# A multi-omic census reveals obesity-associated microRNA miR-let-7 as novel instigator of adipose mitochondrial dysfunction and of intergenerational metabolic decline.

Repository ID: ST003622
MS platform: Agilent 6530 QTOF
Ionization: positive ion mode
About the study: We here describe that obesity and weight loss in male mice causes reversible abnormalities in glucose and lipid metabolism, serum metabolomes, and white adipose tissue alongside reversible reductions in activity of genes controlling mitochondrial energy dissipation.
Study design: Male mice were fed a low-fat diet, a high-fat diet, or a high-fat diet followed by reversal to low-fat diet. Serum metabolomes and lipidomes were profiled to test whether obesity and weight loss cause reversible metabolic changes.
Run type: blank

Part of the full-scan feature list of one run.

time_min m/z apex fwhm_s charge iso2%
4.63 627.316 1.0e3 2 - -
4.63 351.122 1.0e3 2 - -
4.63 290.162 9.0e2 3 - -
4.64 295.116 2.8e3 1 - -
4.64 453.342 2.6e3 2 1 -
4.64 475.325 2.2e3 2 - -
4.64 145.035 1.5e3 2 - -
4.64 123.116 1.4e3 5 - -
4.64 173.082 8.1e2 4 - -
4.64 194.133 1.9e3 4 - -
4.64 280.151 1.8e3 2 - -
4.64 197.999 1.0e3 6 - -
4.65 413.264 9.5e2 10 - -
4.66 326.159 1.8e3 2 - -
4.66 142.964 1.2e3 4 - -
4.66 183.991 1.1e3 8 - -
4.66 183.094 9.4e2 3 - -
4.66 316.986 9.3e2 1 - -
4.66 81.070 3.8e3 3 1 -
4.67 207.059 2.7e3 8 - -
4.67 136.054 2.0e3 5 - -
4.67 200.993 9.6e2 6 - -
4.67 357.234 3.2e3 3 2 -
4.67 696.434 2.7e3 2 1 -
4.67 666.391 2.2e3 2 1 -
4.67 359.713 1.7e3 2 - -
4.67 223.992 1.7e3 6 - -
4.67 348.725 1.5e3 2 - -
4.67 230.044 1.5e3 5 - -
4.67 190.033 1.3e3 9 - -
4.68 284.151 1.6e3 2 - -
4.68 151.036 1.0e3 7 - -
4.68 89.008 9.0e2 9 - -
4.68 140.962 8.8e2 7 - -
4.68 169.087 3.7e3 2 - -
4.68 279.154 1.4e3 3 - -
4.68 149.986 1.3e3 14 - -
4.68 460.276 1.0e3 3 - -
4.68 308.145 8.5e2 3 - -
4.69 144.036 1.1e3 2 - -
